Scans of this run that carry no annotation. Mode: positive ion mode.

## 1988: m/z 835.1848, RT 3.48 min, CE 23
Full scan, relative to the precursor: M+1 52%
106.9455 = 22
202.0772 = 136
236.8967 = 25
357.0684 = 59
393.8088 = 24
478.5556 = 30
599.1154 = 41
835.1840 = 1000

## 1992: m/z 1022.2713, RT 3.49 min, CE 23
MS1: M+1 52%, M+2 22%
193.0494 = 93
385.0915 = 99
429.1174 = 86
961.2177 = 28
1005.2439 = 1000
1006.2462 = 48

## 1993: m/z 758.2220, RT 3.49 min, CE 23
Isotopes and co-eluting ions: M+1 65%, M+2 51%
167.0555 = 106
202.0783 = 151
221.0846 = 146
225.0434 = 120
239.0953 = 175
281.0509 = 332
299.0613 = 1000
341.0185 = 125
355.0693 = 365
359.0286 = 279
415.0356 = 409
429.0882 = 652
503.1072 = 555
758.2219 = 116

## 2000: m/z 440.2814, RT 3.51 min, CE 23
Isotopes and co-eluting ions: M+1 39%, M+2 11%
63.9439 = 85
202.0778 = 451
234.1523 = 83
311.1293 = 1000
347.3487 = 84
383.8734 = 92
440.2809 = 128

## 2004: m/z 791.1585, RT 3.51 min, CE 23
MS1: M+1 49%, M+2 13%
791.1569 = 1000

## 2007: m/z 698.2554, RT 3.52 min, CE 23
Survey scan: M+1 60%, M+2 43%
87.0576 = 312
94.9381 = 306
105.0700 = 310
116.1330 = 304
143.8596 = 336
202.0775 = 1000
239.0958 = 474
295.1035 = 867
337.7567 = 371
349.2310 = 361
369.1228 = 604
420.3804 = 344
479.2614 = 309
680.4212 = 344

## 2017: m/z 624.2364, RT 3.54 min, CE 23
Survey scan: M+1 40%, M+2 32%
69.8961 = 235
112.9401 = 233
177.8067 = 297
202.0778 = 1000
203.1371 = 293
239.0955 = 281
373.0746 = 214
387.4641 = 233
447.2295 = 268

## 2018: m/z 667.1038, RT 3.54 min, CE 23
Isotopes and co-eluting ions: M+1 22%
101.0495 = 281
202.0777 = 1000
248.3063 = 324
531.8577 = 273
599.1166 = 886

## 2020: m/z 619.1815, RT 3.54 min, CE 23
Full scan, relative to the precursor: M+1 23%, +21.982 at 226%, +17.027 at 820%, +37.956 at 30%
69.0698 = 66
149.0232 = 302
193.0494 = 236
199.0755 = 35
202.0668 = 15
202.0770 = 69
217.0855 = 42
261.1109 = 29
359.0754 = 83
385.0921 = 69
402.7214 = 15
453.1550 = 21
533.1080 = 153
619.1802 = 1000

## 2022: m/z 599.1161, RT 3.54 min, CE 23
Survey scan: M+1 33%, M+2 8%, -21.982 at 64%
202.0775 = 16
599.1153 = 1000

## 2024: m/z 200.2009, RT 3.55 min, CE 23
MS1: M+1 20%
88.0755 = 8
200.2008 = 1000

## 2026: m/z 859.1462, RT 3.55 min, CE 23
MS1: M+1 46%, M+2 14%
143.8678 = 46
146.8153 = 47
175.2114 = 46
202.0777 = 221
225.8080 = 47
282.9047 = 53
525.0117 = 52
599.1147 = 123
723.8218 = 47
771.8552 = 53
791.1568 = 1000
792.1603 = 107

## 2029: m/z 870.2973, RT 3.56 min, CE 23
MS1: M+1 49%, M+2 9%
102.1277 = 1000
136.9389 = 37
202.0778 = 134
392.4619 = 43
477.1209 = 43
509.1105 = 41
708.5454 = 48
761.6031 = 41
769.6124 = 43

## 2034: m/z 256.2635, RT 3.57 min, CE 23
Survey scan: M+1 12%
202.0773 = 16
256.2633 = 1000

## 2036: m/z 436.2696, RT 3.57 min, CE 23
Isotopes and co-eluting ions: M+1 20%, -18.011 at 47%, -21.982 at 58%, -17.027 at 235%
66.9367 = 191
86.9661 = 220
87.1120 = 175
165.1381 = 192
202.0778 = 1000
230.9247 = 197

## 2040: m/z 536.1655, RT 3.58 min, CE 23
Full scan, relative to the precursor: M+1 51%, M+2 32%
109.9870 = 236
152.1501 = 211
202.0775 = 1000
281.0522 = 209
299.0610 = 986
304.7099 = 216
415.0379 = 583
491.5851 = 243
503.1101 = 271

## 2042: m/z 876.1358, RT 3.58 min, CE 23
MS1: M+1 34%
202.0782 = 137
350.7099 = 26
356.1646 = 22
373.2776 = 24
618.1194 = 21
631.5568 = 23
765.9205 = 24
791.1583 = 1000
792.1613 = 45
813.9825 = 25

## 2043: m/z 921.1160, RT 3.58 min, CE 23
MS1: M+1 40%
131.1193 = 28
194.0793 = 21
202.0781 = 118
239.8532 = 24
301.3717 = 25
378.8125 = 25
502.7562 = 28
599.1165 = 50
791.1579 = 1000
792.1637 = 74
853.1289 = 66

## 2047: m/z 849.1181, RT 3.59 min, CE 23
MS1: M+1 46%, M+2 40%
117.0911 = 25
138.8324 = 21
182.8967 = 20
202.0779 = 98
203.0827 = 22
554.7543 = 27
791.1577 = 1000
792.1638 = 35

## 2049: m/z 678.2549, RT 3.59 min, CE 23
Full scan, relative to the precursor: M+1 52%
202.0775 = 1000
203.0814 = 218
222.2520 = 234
444.2312 = 208
494.0572 = 204
529.5623 = 267
593.7504 = 201
603.6237 = 275

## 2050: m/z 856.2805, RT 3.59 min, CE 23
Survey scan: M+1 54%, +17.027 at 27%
202.0779 = 1000
663.7177 = 328
720.8382 = 279

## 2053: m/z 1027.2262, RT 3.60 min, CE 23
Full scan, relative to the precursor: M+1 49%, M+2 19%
110.9246 = 7
174.1320 = 7
201.0055 = 7
202.0777 = 28
599.1151 = 17
606.5369 = 8
638.4241 = 8
701.9949 = 10
735.0599 = 7
791.1568 = 36
792.1607 = 15
1027.2261 = 1000

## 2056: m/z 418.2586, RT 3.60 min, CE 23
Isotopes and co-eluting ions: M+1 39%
71.9677 = 192
202.0776 = 1000
203.0865 = 256
278.1671 = 174
279.1814 = 172
307.2679 = 162
400.3275 = 201

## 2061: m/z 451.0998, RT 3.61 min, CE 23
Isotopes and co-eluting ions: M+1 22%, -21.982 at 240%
99.9798 = 51
102.0607 = 45
193.9773 = 51
199.0752 = 66
202.0776 = 228
298.0383 = 48
451.0997 = 1000

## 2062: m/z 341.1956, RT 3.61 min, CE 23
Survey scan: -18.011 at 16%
173.0964 = 259
202.0782 = 1000
203.0856 = 297
272.9222 = 255
315.2011 = 218

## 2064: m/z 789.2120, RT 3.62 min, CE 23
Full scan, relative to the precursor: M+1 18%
193.0495 = 147
194.0529 = 84
195.0545 = 27
202.0779 = 46
203.0819 = 20
771.1812 = 107
772.1847 = 1000

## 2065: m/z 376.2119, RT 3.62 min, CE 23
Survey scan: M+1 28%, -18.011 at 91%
52.0643 = 174
87.0106 = 186
105.0491 = 183
202.0771 = 1000
203.0816 = 289
271.2625 = 186
307.7303 = 218

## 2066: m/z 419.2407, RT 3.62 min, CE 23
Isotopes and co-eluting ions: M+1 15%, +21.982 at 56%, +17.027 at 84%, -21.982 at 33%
202.0776 = 117
293.7444 = 26
409.9060 = 24
419.2403 = 1000

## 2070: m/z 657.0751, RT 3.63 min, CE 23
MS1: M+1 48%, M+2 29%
79.9580 = 149
80.9478 = 1000
98.0025 = 140
174.9585 = 132
202.0775 = 863
203.0845 = 157
224.0983 = 143
495.4724 = 141

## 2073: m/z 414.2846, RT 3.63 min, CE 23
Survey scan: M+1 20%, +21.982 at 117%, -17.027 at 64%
57.9604 = 187
202.0772 = 1000
252.2341 = 212
299.1437 = 209
321.1632 = 212

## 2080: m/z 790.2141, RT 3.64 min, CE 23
152.9546 = 85
193.0497 = 205
202.0773 = 464
229.2444 = 83
231.7525 = 89
442.2317 = 83
538.0827 = 82
563.9337 = 97
669.2098 = 116
772.1816 = 269
773.1870 = 1000

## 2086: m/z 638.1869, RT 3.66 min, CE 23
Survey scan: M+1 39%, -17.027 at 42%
73.8844 = 135
136.1608 = 170
185.0722 = 151
202.0776 = 1000
278.1013 = 148
284.9910 = 154
313.3779 = 143
559.1248 = 172
621.1686 = 570

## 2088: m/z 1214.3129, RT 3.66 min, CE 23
193.0494 = 78
202.0781 = 77
385.0918 = 86
429.1189 = 54
577.1330 = 84
599.1146 = 34
621.1583 = 121
791.1569 = 138
792.1611 = 59
1153.2599 = 34
1197.2859 = 1000
1198.2946 = 67

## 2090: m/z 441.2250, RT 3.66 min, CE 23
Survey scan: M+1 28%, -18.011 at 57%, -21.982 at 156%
57.0302 = 42
59.0100 = 45
79.0466 = 43
187.8133 = 45
202.0782 = 199
203.0851 = 57
311.1277 = 52
312.1332 = 93
441.2246 = 1000

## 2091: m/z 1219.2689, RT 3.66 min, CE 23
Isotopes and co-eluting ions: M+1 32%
128.1400 = 29
146.1921 = 26
196.1835 = 24
202.0777 = 104
203.1841 = 27
303.7444 = 24
417.0998 = 24
599.1159 = 47
603.6583 = 26
618.4050 = 24
791.1581 = 210
792.1605 = 112
949.6700 = 32
1219.2666 = 1000

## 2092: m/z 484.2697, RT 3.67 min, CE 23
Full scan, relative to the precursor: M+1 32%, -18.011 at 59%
61.9177 = 154
84.0161 = 177
88.0696 = 160
202.0773 = 1000
203.0813 = 195
272.8027 = 165
357.6697 = 170
380.8561 = 171
429.7624 = 163
484.2744 = 477

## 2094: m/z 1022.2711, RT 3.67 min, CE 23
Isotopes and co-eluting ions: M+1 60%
193.0496 = 83
385.0918 = 92
429.1177 = 101
791.1567 = 24
961.2167 = 20
1005.2446 = 1000
1006.2473 = 46

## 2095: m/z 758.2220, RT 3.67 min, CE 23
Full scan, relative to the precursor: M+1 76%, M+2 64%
149.0453 = 139
202.0776 = 208
221.0847 = 148
239.0948 = 257
281.0509 = 370
295.1039 = 127
299.0616 = 1000
341.0188 = 130
355.0703 = 431
359.0285 = 412
415.0369 = 443
429.0887 = 644
503.1074 = 644
758.2240 = 103

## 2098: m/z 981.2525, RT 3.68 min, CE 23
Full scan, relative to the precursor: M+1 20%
193.0497 = 84
194.0534 = 61
201.2492 = 44
202.0778 = 161
385.0921 = 98
386.0963 = 134
387.0973 = 115
599.1146 = 65
791.1588 = 165
792.1578 = 98
793.1601 = 49
963.2298 = 98
964.2274 = 1000
965.2375 = 50

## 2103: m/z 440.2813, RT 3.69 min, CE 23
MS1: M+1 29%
126.8829 = 84
202.0773 = 420
311.1299 = 1000
350.9959 = 90
440.2800 = 127

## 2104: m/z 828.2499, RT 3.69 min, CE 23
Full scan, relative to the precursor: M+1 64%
90.9465 = 345
98.0469 = 271
202.0782 = 1000
333.9775 = 294
407.9392 = 283
514.6848 = 296
623.1781 = 294
811.2234 = 959

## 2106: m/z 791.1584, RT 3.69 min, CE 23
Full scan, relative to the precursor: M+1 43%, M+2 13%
791.1575 = 1000

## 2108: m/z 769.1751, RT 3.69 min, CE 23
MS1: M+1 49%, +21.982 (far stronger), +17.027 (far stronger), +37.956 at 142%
149.0231 = 29
193.0494 = 880
385.0918 = 40
769.1757 = 1000

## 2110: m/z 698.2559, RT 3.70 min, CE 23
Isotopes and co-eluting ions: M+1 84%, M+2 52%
80.9478 = 175
202.0773 = 1000
239.0954 = 319
295.1024 = 320
299.0610 = 172
413.9558 = 192
667.9808 = 164

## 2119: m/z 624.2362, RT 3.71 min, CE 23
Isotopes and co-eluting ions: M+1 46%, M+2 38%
202.0776 = 1000
244.8822 = 314
271.7975 = 292
387.0656 = 272
424.1021 = 302
426.3368 = 240
427.9938 = 268
536.8206 = 246
555.1754 = 260
556.5997 = 275
599.4250 = 290

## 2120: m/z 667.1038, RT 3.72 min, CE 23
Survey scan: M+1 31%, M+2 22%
90.9766 = 348
202.0775 = 1000
243.0231 = 226
248.9276 = 220
310.8162 = 213
314.7609 = 229
330.6905 = 244
386.4037 = 204
421.4862 = 204
493.8479 = 215
520.7664 = 239
599.1151 = 790
606.5381 = 206
635.5363 = 214

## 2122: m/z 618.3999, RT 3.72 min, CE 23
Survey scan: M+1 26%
149.0232 = 1000
193.0497 = 514
202.0776 = 831
217.0849 = 282
274.3239 = 183
290.9488 = 216
359.0754 = 340
385.0947 = 195
453.1516 = 234
533.1080 = 356

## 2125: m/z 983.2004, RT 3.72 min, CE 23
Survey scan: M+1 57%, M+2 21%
202.0771 = 7
983.2003 = 1000

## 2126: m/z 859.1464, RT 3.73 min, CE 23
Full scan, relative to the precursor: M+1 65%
130.0550 = 46
202.0782 = 210
282.9041 = 78
346.9253 = 48
498.0389 = 55
599.1210 = 75
791.1574 = 1000
792.1508 = 74

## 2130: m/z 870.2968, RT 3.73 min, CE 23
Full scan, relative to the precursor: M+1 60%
102.1276 = 1000
135.9354 = 43
178.7799 = 47
185.1308 = 39
202.0781 = 147
541.1130 = 46
579.7241 = 42
676.2883 = 45

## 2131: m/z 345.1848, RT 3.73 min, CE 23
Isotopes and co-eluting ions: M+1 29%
145.9632 = 337
202.0777 = 1000
214.2185 = 280
271.8719 = 291
303.2328 = 327
307.7884 = 285
335.8511 = 314

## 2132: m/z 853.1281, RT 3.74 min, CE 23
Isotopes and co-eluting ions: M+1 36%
202.0777 = 88
459.1805 = 20
597.3789 = 21
781.1087 = 62
825.1351 = 117
853.1284 = 1000

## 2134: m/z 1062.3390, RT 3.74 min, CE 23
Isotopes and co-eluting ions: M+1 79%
165.9268 = 171
179.9974 = 166
202.0776 = 811
212.2208 = 172
461.4335 = 209
652.5877 = 208
791.1589 = 1000
792.1614 = 383
793.1718 = 225
983.1997 = 187

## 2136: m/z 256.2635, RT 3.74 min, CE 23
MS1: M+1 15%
202.0780 = 19
256.2634 = 1000

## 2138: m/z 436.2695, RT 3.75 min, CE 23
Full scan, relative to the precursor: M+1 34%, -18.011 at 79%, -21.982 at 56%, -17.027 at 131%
65.9480 = 178
65.9506 = 180
74.1041 = 203
102.1226 = 191
155.0678 = 199
202.0775 = 1000
318.8205 = 195

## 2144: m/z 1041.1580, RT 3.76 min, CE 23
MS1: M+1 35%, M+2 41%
202.0781 = 103
208.0460 = 31
294.7324 = 31
317.1377 = 27
320.2058 = 28
421.7523 = 32
599.1127 = 34
729.2432 = 38
791.1594 = 162
792.1616 = 49
793.1646 = 58
983.2004 = 1000
983.3246 = 52
984.2074 = 109

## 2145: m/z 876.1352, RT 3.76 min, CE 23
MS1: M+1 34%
130.0213 = 26
139.1009 = 27
188.2298 = 27
202.0772 = 159
331.7165 = 30
373.9247 = 29
599.1129 = 38
739.1314 = 35
791.1576 = 1000
792.1608 = 43

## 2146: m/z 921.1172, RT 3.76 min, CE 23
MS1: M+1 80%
202.0781 = 109
284.3178 = 31
339.6880 = 27
344.7741 = 26
599.1145 = 49
688.9072 = 30
693.1637 = 33
700.6472 = 34
791.1574 = 1000
792.1630 = 82

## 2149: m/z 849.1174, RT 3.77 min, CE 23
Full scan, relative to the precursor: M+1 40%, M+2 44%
104.0463 = 34
192.8224 = 24
202.0780 = 65
791.1571 = 1000
792.1646 = 46
838.9824 = 28

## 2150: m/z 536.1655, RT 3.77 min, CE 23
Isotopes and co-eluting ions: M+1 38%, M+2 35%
202.0777 = 536
217.0927 = 165
223.2647 = 150
278.8771 = 183
281.0523 = 224
299.0615 = 1000
363.7896 = 181
415.0370 = 452
490.4648 = 186
503.1086 = 288

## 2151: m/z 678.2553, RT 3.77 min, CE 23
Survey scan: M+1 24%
88.9730 = 297
91.9630 = 391
167.1249 = 337
202.0777 = 1000
644.2554 = 350
656.1149 = 365

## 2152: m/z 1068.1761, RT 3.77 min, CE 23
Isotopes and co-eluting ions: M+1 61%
202.0778 = 175
530.9833 = 36
791.1594 = 128
792.1614 = 93
983.2003 = 1000
984.2063 = 84

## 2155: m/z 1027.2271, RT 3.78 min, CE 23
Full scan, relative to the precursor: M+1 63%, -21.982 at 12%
118.8933 = 14
129.1651 = 16
131.1141 = 15
180.8792 = 15
202.0778 = 47
480.2646 = 15
599.1144 = 33
670.8484 = 15
791.1589 = 59
792.1635 = 24
793.7604 = 15
896.0277 = 16
983.1964 = 21
1027.2263 = 1000

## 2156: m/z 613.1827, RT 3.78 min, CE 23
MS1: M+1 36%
133.0854 = 226
202.0778 = 1000
356.0697 = 613
357.0687 = 566
358.0687 = 786
428.2628 = 241
432.9947 = 262
522.1376 = 245

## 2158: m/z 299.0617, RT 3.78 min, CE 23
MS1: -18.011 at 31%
202.0778 = 1000
224.0946 = 286
225.1271 = 379
299.0619 = 807

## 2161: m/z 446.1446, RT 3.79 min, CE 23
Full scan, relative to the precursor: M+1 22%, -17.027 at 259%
79.0365 = 207
202.0773 = 1000
333.9883 = 193
340.8643 = 184

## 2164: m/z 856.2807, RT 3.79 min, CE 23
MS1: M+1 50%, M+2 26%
106.0480 = 320
202.0783 = 1000
262.9549 = 288
397.0094 = 344
455.3366 = 361

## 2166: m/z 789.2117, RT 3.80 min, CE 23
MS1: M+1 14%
193.0498 = 187
194.0529 = 124
195.0545 = 52
202.0777 = 75
546.6031 = 22
771.1804 = 112
772.1848 = 1000

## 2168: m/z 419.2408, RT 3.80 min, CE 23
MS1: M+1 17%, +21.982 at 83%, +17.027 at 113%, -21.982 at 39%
52.0595 = 31
84.9387 = 33
199.9185 = 35
202.0776 = 149
265.7751 = 39
282.9039 = 41
419.2400 = 1000

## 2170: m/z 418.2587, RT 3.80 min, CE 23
61.9964 = 182
70.9520 = 192
90.8696 = 166
202.0777 = 1000
224.8693 = 199
283.1049 = 172
308.0931 = 224
341.1822 = 176

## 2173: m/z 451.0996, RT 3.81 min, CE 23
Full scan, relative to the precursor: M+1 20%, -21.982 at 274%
61.9057 = 72
88.1209 = 70
136.9437 = 61
138.1552 = 64
171.8181 = 66
202.0777 = 293
217.2509 = 63
234.1564 = 62
245.9943 = 58
274.8681 = 62
287.3605 = 69
451.0996 = 1000

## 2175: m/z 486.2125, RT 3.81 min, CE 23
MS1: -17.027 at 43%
76.9424 = 200
79.9504 = 261
82.0733 = 215
85.0040 = 243
117.9760 = 230
202.0776 = 1000
241.8782 = 233
420.3230 = 186
471.7846 = 187
483.9776 = 203

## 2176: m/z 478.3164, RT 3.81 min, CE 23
52.0007 = 211
202.0778 = 1000
353.3347 = 215
371.6954 = 225
389.7272 = 203
393.9407 = 203

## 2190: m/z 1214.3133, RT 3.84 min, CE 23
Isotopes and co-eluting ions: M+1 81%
193.0492 = 81
202.0773 = 63
237.0762 = 24
385.0919 = 103
429.1176 = 66
577.1330 = 90
621.1599 = 96
791.1585 = 91
792.1628 = 54
983.2038 = 32
1153.2622 = 36
1197.2858 = 1000
1198.2870 = 82

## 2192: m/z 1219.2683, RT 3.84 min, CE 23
141.9467 = 19
178.0999 = 17
202.0775 = 75
309.8602 = 16
340.2430 = 20
417.2766 = 16
621.1520 = 19
791.1585 = 135
792.1609 = 54
890.8828 = 18
905.1801 = 19
983.1986 = 37
984.1920 = 24
1219.2683 = 1000

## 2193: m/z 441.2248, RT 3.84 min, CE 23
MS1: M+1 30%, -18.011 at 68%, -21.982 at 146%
80.0209 = 37
107.9895 = 37
202.0778 = 193
311.7718 = 40
312.1328 = 53
429.5139 = 50
441.2245 = 1000

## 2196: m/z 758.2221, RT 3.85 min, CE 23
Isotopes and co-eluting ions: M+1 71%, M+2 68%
149.0452 = 98
167.0556 = 116
202.0777 = 170
221.0844 = 142
239.0947 = 197
281.0508 = 321
299.0616 = 1000
299.0816 = 77
341.0177 = 87
355.0701 = 375
359.0282 = 270
415.0367 = 379
429.0884 = 524
503.1071 = 515

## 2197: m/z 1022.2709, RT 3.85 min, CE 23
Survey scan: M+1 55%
193.0496 = 91
202.0778 = 42
237.0761 = 20
385.0915 = 96
429.1167 = 96
791.1588 = 46
792.1638 = 32
1005.2446 = 1000
1006.2496 = 32

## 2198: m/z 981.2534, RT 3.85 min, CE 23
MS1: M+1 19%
193.0496 = 144
194.0528 = 46
202.0779 = 102
385.0929 = 119
386.0956 = 106
387.0972 = 117
791.1594 = 107
792.1633 = 40
821.2963 = 26
824.2077 = 28
963.2266 = 82
964.2268 = 1000
964.3508 = 57
965.2282 = 36

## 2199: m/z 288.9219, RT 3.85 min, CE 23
51.0404 = 262
53.0258 = 260
90.9767 = 500
202.0776 = 1000
220.9343 = 947
255.9757 = 222
262.8218 = 231

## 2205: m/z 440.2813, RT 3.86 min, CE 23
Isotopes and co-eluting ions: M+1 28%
58.0649 = 117
73.9886 = 115
118.1383 = 119
139.9079 = 121
169.1482 = 136
202.0776 = 498
311.1292 = 1000
395.2286 = 132

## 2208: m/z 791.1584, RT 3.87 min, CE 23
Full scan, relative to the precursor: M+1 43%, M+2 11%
791.1569 = 1000

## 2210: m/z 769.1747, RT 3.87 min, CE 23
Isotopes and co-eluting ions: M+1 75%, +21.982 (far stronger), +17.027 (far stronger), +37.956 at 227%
149.0232 = 31
193.0493 = 900
385.0916 = 34
769.1753 = 1000

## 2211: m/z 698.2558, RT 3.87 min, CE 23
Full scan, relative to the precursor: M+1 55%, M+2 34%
82.9444 = 177
202.0781 = 1000
221.0841 = 271
239.0950 = 394
295.1044 = 386
369.1231 = 397
432.3515 = 180
681.2030 = 213

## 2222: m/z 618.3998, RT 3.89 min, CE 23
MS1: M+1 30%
71.9347 = 252
87.9022 = 268
149.0234 = 738
154.8887 = 288
184.0740 = 274
202.0776 = 1000
387.9217 = 257
492.3560 = 268

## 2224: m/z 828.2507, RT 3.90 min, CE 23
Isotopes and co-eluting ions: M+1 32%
106.9528 = 89
193.0492 = 119
202.0777 = 281
266.8748 = 96
355.6771 = 93
638.3270 = 88
710.4192 = 101
811.2221 = 1000

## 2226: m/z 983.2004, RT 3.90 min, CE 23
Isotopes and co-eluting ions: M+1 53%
791.1567 = 5
983.2000 = 1000

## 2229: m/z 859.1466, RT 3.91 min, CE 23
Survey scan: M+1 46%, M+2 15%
199.1064 = 68
202.0780 = 264
307.8915 = 65
772.9289 = 67
791.1574 = 1000
855.3427 = 60

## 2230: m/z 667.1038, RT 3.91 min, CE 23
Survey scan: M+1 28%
117.0113 = 210
154.9517 = 232
155.0869 = 264
202.0778 = 1000
208.8354 = 214
240.1817 = 212
364.4413 = 220
432.7387 = 216
448.5302 = 218
526.5729 = 223
599.1154 = 549
629.3323 = 242

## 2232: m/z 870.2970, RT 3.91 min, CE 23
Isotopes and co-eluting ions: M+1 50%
102.1277 = 1000
144.1316 = 59
202.0775 = 272
359.9187 = 52

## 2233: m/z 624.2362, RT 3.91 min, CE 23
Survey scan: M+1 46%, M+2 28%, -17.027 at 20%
152.9250 = 203
197.1469 = 211
202.0775 = 1000
207.9358 = 195
212.2717 = 221

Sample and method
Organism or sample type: Homo sapiens
Acquired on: Thermo Orbitrap Exploris 240
Preparation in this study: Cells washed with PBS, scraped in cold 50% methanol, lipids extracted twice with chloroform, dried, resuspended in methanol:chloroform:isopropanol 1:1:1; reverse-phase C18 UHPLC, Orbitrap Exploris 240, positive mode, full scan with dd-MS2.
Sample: time: 24 hours post infection; strain: HFF-hTERT fibroblasts; treatment: HCMV infection (TB40/E-GFP); material: cultured fibroblast cells; chromatography: Reversed phase; Phenomenex Kinetex C18 (100 x 2.1mm,2.6um)
Study: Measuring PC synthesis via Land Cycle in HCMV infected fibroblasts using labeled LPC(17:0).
